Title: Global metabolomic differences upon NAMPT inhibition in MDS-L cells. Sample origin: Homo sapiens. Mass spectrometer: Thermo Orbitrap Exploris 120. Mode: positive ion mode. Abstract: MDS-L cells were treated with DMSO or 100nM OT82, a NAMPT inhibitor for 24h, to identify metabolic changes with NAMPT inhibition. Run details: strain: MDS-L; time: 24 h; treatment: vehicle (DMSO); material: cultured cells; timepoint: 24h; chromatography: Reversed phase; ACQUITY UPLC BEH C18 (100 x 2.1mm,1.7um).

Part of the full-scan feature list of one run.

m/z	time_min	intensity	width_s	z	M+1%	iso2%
124.087	2.83	9.4e5	2	1	7	-
85.076	2.83	8.7e5	2	-	-	-
113.071	2.83	8.5e5	2	1	4	-
99.055	2.83	7.7e5	1	1	4	-
83.061	2.83	7.1e5	1	-	-	-
559.132	2.84	5.1e5	2	1	40	24
643.293	3.46	1.7e6	3	1	36	7
666.369	3.46	1.4e6	3	1	37	8
85.076	3.51	6.8e5	1	-	-	-
99.055	3.51	5.5e5	1	-	-	-
85.076	3.54	9.2e5	1	-	-	-
124.087	3.54	8.1e5	2	1	6	-
99.055	3.54	7.4e5	1	-	-	-
113.071	3.54	6.0e5	1	-	-	-
83.061	3.54	5.8e5	1	-	-	-
564.197	3.59	1.7e6	9	-	-	-
541.121	3.59	1.6e6	8	1	45	23
538.163	3.60	3.2e6	8	1	31	9
536.166	3.61	1.0e7	9	1	51	-
565.198	3.61	8.1e5	8	-	-	-
85.076	3.63	1.0e6	1	1	3	-
99.055	3.63	8.6e5	1	1	4	-
83.060	3.63	6.5e5	1	-	-	-
113.071	3.63	5.9e5	1	1	6	-
610.185	3.63	7.4e5	13	1	50	-
85.076	3.70	9.4e5	2	-	-	-
99.055	3.70	6.3e5	2	-	-	-
83.061	3.70	6.0e5	1	-	-	-
99.055	3.74	6.2e5	2	-	-	-
113.071	3.74	5.7e5	2	-	-	-
413.266	3.76	2.7e6	3	1	26	4
226.951	3.77	1.4e7	3	1	3	1
362.926	3.77	4.1e6	2	1	6	2
158.964	3.77	2.8e6	3	1	2	-
294.939	3.77	1.6e6	3	1	5	2
608.877	3.77	5.5e5	2	1	9	3
540.890	3.77	5.5e5	2	1	9	-
90.977	3.77	5.8e6	2	1	1	-
430.914	3.77	4.5e6	2	1	6	2
498.901	3.77	2.7e6	2	1	9	3
425.215	3.77	1.6e6	4	1	21	3
74.096	3.78	5.2e6	2	-	-	-
566.889	3.78	2.0e6	2	1	10	4
634.877	3.78	1.3e6	2	-	-	-
702.864	3.78	1.2e6	2	1	11	5
391.284	3.78	7.9e5	4	1	24	-
770.851	3.78	7.8e5	2	1	15	-
838.839	3.78	6.9e5	2	1	14	6
247.167	3.78	1.3e7	1	1	13	1
102.128	3.78	6.7e6	1	1	6	-
124.087	3.78	1.0e6	4	-	-	-
144.982	3.79	1.4e7	3	1	4	51
145.170	3.79	4.6e6	1	1	8	-
173.201	3.79	2.4e6	1	-	-	-
171.186	3.79	1.7e6	1	-	-	-
100.112	3.79	1.4e6	1	-	-	-
117.139	3.79	1.1e6	1	-	-	-
238.907	3.79	1.1e6	2	-	-	-
370.246	3.79	8.0e5	1	-	-	-
241.204	3.79	7.5e5	1	-	-	-
201.233	3.79	6.0e5	1	-	-	-
121.966	3.79	5.5e5	3	-	-	-
223.988	3.79	3.9e6	8	-	-	-
230.140	3.79	1.0e6	1	-	-	-
111.020	3.79	2.7e8	2	-	-	-
112.018	3.79	1.1e8	2	1	0	4
99.512	3.79	5.9e7	2	-	-	-
184.986	3.79	5.8e7	1	1	6	41
90.507	3.79	3.5e7	2	-	-	-
131.534	3.79	3.0e7	2	-	-	-
111.522	3.79	2.4e7	2	-	-	-
100.510	3.79	2.4e7	2	-	-	-
207.018	3.79	2.0e7	2	1	8	38
113.017	3.79	1.5e7	2	-	-	-
111.519	3.79	1.3e7	2	-	-	-
91.505	3.79	1.3e7	1	-	-	-
112.520	3.79	9.7e6	2	-	-	-
94.045	3.79	9.4e6	1	-	-	-
140.996	3.79	7.5e6	1	1	3	37
165.991	3.79	7.3e6	2	1	7	40
82.537	3.79	4.2e6	1	-	-	-
100.011	3.79	3.5e6	1	-	-	-
185.983	3.79	3.4e6	1	-	-	-
330.916	3.79	3.2e6	1	-	-	-
100.014	3.79	3.1e6	2	-	-	-
289.889	3.79	3.1e6	1	-	-	-
132.035	3.79	2.9e6	2	-	-	-
226.012	3.79	2.9e6	1	-	-	-
188.979	3.79	2.9e6	1	-	-	-
101.509	3.79	2.7e6	2	-	-	-
119.528	3.79	2.6e6	2	-	-	-
161.970	3.79	2.2e6	1	-	-	-
151.035	3.79	1.8e6	1	1	12	9
112.517	3.79	1.8e6	1	-	-	-
145.954	3.79	1.7e6	1	-	-	-
332.917	3.79	1.7e6	1	-	-	-
91.009	3.79	1.7e6	2	-	-	-
91.006	3.79	1.6e6	2	-	-	-
113.518	3.79	1.6e6	1	-	-	-
334.912	3.79	1.5e6	1	-	-	-
291.890	3.79	1.4e6	1	-	-	-
133.530	3.79	1.4e6	2	-	-	-
181.014	3.79	1.4e6	2	-	-	-
73.532	3.79	1.3e6	2	-	-	-
101.012	3.79	1.3e6	2	-	-	-
293.885	3.79	1.2e6	1	-	-	-
113.528	3.79	1.0e6	2	-	-	-
187.981	3.79	9.7e5	1	-	-	-
78.999	3.79	9.3e5	2	-	-	-
332.911	3.79	9.1e5	1	-	-	-
95.044	3.79	8.9e5	1	-	-	-
190.978	3.79	8.9e5	1	-	-	-
401.761	3.79	8.9e5	2	2	37	-
291.885	3.79	8.5e5	1	-	-	-
211.010	3.79	8.3e5	2	-	-	-
120.526	3.79	7.7e5	2	-	-	-
83.536	3.79	6.4e5	1	-	-	-
92.005	3.79	5.3e5	2	-	-	-
106.520	3.79	5.3e5	2	-	-	-
114.518	3.79	5.2e5	2	-	-	-
182.985	3.80	4.0e7	3	1	4	-
139.988	3.80	2.5e7	2	1	4	40
141.959	3.80	1.6e7	4	1	3	30
80.050	3.80	1.3e7	1	-	-	-
132.531	3.80	1.2e7	2	-	-	-
115.964	3.80	4.9e6	1	-	-	-
112.518	3.80	4.8e6	2	-	-	-
184.002	3.80	4.7e6	2	1	5	34
159.969	3.80	4.0e6	3	-	-	-
167.013	3.80	3.8e6	2	1	6	-
287.889	3.80	2.8e6	1	1	12	-
180.990	3.80	2.7e6	3	-	-	-
181.988	3.80	2.6e6	2	-	-	-
89.008	3.80	2.6e6	3	-	-	-
158.986	3.80	2.4e6	2	-	-	-
400.764	3.80	2.4e6	2	2	39	-
328.915	3.80	2.0e6	2	1	16	-
117.960	3.80	1.9e6	2	-	-	-
108.518	3.80	1.7e6	2	-	-	-
120.026	3.80	1.5e6	2	-	-	-
92.504	3.80	1.4e6	2	-	-	-
143.981	3.80	1.4e6	2	-	-	-
133.033	3.80	1.3e6	1	-	-	-
69.994	3.80	1.3e6	1	-	-	-
228.008	3.80	1.2e6	2	-	-	-
121.023	3.80	1.1e6	1	-	-	-
760.586	3.80	1.0e6	4	1	45	13
140.962	3.80	9.8e5	2	-	-	-
157.988	3.80	9.3e5	2	-	-	-
163.965	3.80	8.5e5	2	-	-	-
271.916	3.80	8.3e5	2	-	-	-
183.986	3.80	8.0e5	3	-	-	-
94.546	3.80	7.5e5	2	-	-	-
307.900	3.80	7.5e5	1	-	-	-
101.010	3.80	7.4e5	2	-	-	-
732.554	3.80	7.3e5	3	1	43	-
102.509	3.80	7.2e5	1	-	-	-
208.015	3.80	7.2e5	2	-	-	-
123.040	3.80	6.8e5	1	-	-	-
133.975	3.80	5.7e5	2	-	-	-
134.530	3.80	5.6e5	1	-	-	-
125.972	3.80	5.4e5	2	-	-	-
132.032	3.80	5.4e5	2	-	-	-
154.990	3.80	2.5e7	22	1	5	26
109.522	3.80	6.2e6	2	-	-	-
205.017	3.80	3.8e6	3	1	12	-
98.014	3.80	3.4e6	2	-	-	-
125.986	3.80	3.2e6	2	-	-	-
130.533	3.80	3.1e6	6	-	-	-
81.045	3.80	1.2e6	2	-	-	-
138.995	3.80	1.2e6	3	-	-	-
124.087	3.80	1.1e6	1	-	-	-
153.993	3.80	1.0e6	2	-	-	-
407.756	3.80	1.0e6	3	2	51	-
83.061	3.80	8.6e5	1	-	-	-
143.997	3.80	6.8e5	2	-	-	-
155.991	3.80	6.2e5	18	-	-	-
119.514	3.80	6.0e5	1	-	-	-
150.996	3.80	5.5e5	5	-	-	-
110.020	3.81	1.1e8	22	-	-	-
102.034	3.81	1.8e7	3	-	-	-
90.526	3.81	8.7e6	3	-	-	-
109.023	3.81	7.0e6	22	-	-	-
81.521	3.81	5.4e6	3	-	-	-
122.547	3.81	2.2e6	2	-	-	-
149.988	3.81	1.3e6	1	-	-	-
102.536	3.81	1.0e6	3	-	-	-
393.740	3.81	7.4e5	2	2	59	-
131.023	3.81	5.5e5	1	-	-	-
758.570	3.81	5.2e5	3	1	33	-
110.522	3.81	9.9e6	22	-	-	-
130.522	3.81	4.5e6	4	-	-	-
119.014	3.81	4.2e6	5	-	-	-
195.993	3.81	3.9e6	6	-	-	-
399.764	3.81	2.1e6	3	2	57	-
163.991	3.81	2.1e6	3	-	-	-
343.286	3.81	1.9e6	2	2	50	-
152.995	3.81	1.4e6	12	-	-	-
108.023	3.81	9.6e5	5	-	-	-
168.999	3.81	6.4e5	6	-	-	-
167.999	3.82	5.5e6	6	1	4	-
110.519	3.82	2.0e6	21	-	-	-
105.016	3.82	9.7e5	4	-	-	-
178.991	3.82	9.3e5	6	-	-	-
116.524	3.82	4.0e6	5	-	-	-
126.972	3.82	3.7e6	6	-	-	-
149.988	3.82	2.2e6	3	-	-	-
703.575	3.82	1.1e6	4	1	48	-
137.037	3.82	7.6e5	3	-	-	-
125.530	3.83	1.1e6	5	-	-	-
147.031	3.86	5.4e5	8	-	-	-
173.030	3.88	5.2e5	11	-	-	-
241.884	3.92	1.2e6	8	-	-	-
282.910	3.94	3.5e6	8	-	-	-
115.964	3.94	1.2e6	3	-	-	-
283.910	3.94	5.2e5	7	-	-	-
99.513	3.95	5.4e6	1	-	-	-
158.003	3.95	7.6e5	33	-	-	-
90.507	3.97	2.1e6	2	-	-	-
172.956	3.97	1.5e6	9	-	-	-
99.512	3.97	5.4e6	4	-	-	-
259.894	3.97	6.5e5	9	-	-	-
119.014	3.98	1.4e6	5	-	-	-
99.013	3.99	2.2e6	14	-	-	-
109.524	3.99	6.9e5	6	-	-	-
113.964	3.99	2.5e7	25	-	-	-
88.509	3.99	4.0e6	27	-	-	-
68.993	3.99	2.3e6	5	-	-	-
115.964	3.99	1.2e6	7	-	-	-
97.515	4.00	5.4e6	29	-	-	-
110.521	4.00	2.5e6	22	-	-	-
90.007	4.00	1.2e6	19	-	-	-
99.011	4.00	9.5e5	9	-	-	-
184.986	4.00	1.9e6	1	-	-	-
152.995	4.00	1.2e6	10	1	6	-
105.520	4.01	7.0e5	6	-	-	-
114.964	4.01	6.0e5	21	-	-	-
99.014	4.01	6.2e6	16	-	-	-
118.528	4.01	4.2e6	27	-	-	-
112.528	4.01	2.0e6	9	-	-	-
113.017	4.01	1.0e6	6	-	-	-
91.505	4.01	7.6e5	4	-	-	-
90.005	4.01	5.8e5	9	-	-	-
77.999	4.01	2.7e6	24	-	-	-
98.512	4.02	9.1e7	31	-	-	-
89.507	4.02	6.1e7	28	-	-	-
156.991	4.02	9.2e5	7	-	-	-
105.520	4.02	7.3e5	2	-	-	-
90.009	4.02	4.3e6	10	-	-	-
111.968	4.03	1.4e6	18	-	-	-
99.512	4.04	4.8e6	2	-	-	-
68.993	4.05	2.5e6	4	-	-	-
131.974	4.05	4.3e6	24	-	-	-
99.513	4.05	4.0e6	1	-	-	-
186.956	4.05	6.9e5	4	-	-	-
131.534	4.06	8.3e5	4	-	-	-
149.988	4.06	5.5e5	2	-	-	-
287.889	4.07	1.6e6	17	1	7	-
328.915	4.07	8.6e5	15	-	-	-
305.899	4.07	5.3e5	14	-	-	-
68.993	4.07	2.4e6	9	-	-	-
112.520	4.08	5.1e5	10	-	-	-
114.967	4.09	5.4e5	10	-	-	-
90.008	4.09	3.4e6	2	-	-	-
112.528	4.09	1.7e6	18	-	-	-
186.956	4.09	1.1e6	2	-	-	-
90.507	4.11	1.3e6	7	-	-	-
115.964	4.11	9.1e5	14	-	-	-
81.521	4.12	1.2e6	4	-	-	-
90.005	4.13	5.1e5	4	-	-	-
99.513	4.13	4.1e6	1	-	-	-
199.988	4.18	1.7e6	19	1	6	5
99.014	4.18	4.3e6	2	-	-	-
90.009	4.19	2.6e6	11	-	-	-
99.011	4.19	6.9e5	2	-	-	-
184.986	4.19	9.6e5	4	-	-	-
171.993	4.24	2.1e6	24	-	-	-
99.014	4.24	3.5e6	2	-	-	-
90.507	4.26	8.3e5	2	-	-	-
68.993	4.28	1.3e6	9	-	-	-
90.507	4.31	8.7e5	3	-	-	-
77.999	4.32	1.5e6	20	-	-	-
99.513	4.32	3.2e6	2	-	-	-
99.014	4.37	2.7e6	2	-	-	-
99.014	4.39	2.3e6	1	-	-	-
99.014	4.43	2.1e6	1	-	-	-
90.507	4.43	6.8e5	2	-	-	-
90.507	4.48	6.2e5	2	-	-	-
99.014	4.57	1.5e6	1	-	-	-
90.507	4.64	5.8e5	2	-	-	-
